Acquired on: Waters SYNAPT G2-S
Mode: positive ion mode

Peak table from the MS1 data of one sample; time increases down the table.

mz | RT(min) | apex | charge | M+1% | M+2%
240.232 | 1.82 | 1.3e4 | - | - | -
812.504 | 1.82 | 1.2e4 | - | - | -
800.536 | 1.82 | 1.1e4 | - | - | -
601.515 | 1.82 | 1.0e4 | - | - | -
133.086 | 1.82 | 7.6e3 | - | - | -
829.504 | 1.82 | 6.4e3 | - | - | -
177.113 | 1.82 | 4.2e3 | - | - | -
784.494 | 1.82 | 3.7e3 | - | - | -
321.130 | 1.88 | 2.1e4 | - | - | -
305.156 | 1.88 | 4.9e3 | - | - | -
277.104 | 1.96 | 8.4e3 | - | - | -
217.105 | 1.96 | 4.5e3 | - | - | -
261.131 | 1.96 | 3.9e3 | - | - | -
233.079 | 1.96 | 2.7e3 | - | - | -
430.242 | 1.96 | 2.6e3 | - | - | -
395.167 | 1.96 | 2.6e3 | - | - | -
239.149 | 1.96 | 1.6e3 | - | - | -
309.217 | 1.96 | 1.5e3 | - | - | -
514.281 | 2.02 | 1.1e4 | - | - | -
552.236 | 2.02 | 4.4e3 | - | - | -
590.192 | 2.02 | 2.0e3 | - | - | -
473.263 | 2.02 | 1.6e3 | - | - | -
136.039 | 2.08 | 6.8e3 | - | - | -
153.066 | 2.08 | 2.9e3 | - | - | -
122.024 | 2.08 | 1.5e3 | - | - | -
520.301 | 2.22 | 2.1e3 | - | - | -
773.551 | 2.31 | 1.5e3 | - | - | -
822.551 | 2.36 | 4.2e3 | - | - | -
802.243 | 2.36 | 2.2e3 | - | - | -
836.603 | 2.36 | 1.4e3 | - | - | -
799.245 | 2.45 | 6.9e3 | 1 | 74 | -
482.272 | 2.45 | 2.3e3 | - | - | -
751.230 | 2.45 | 1.8e3 | - | - | -
660.421 | 2.45 | 1.5e3 | - | - | -
308.185 | 2.45 | 1.5e3 | - | - | -
279.093 | 2.51 | 2.0e3 | - | - | -
464.260 | 2.57 | 1.7e3 | - | - | -
611.183 | 2.65 | 4.2e3 | - | - | -
594.375 | 2.65 | 4.1e3 | 1 | 36 | -
622.403 | 2.65 | 3.0e3 | - | - | -
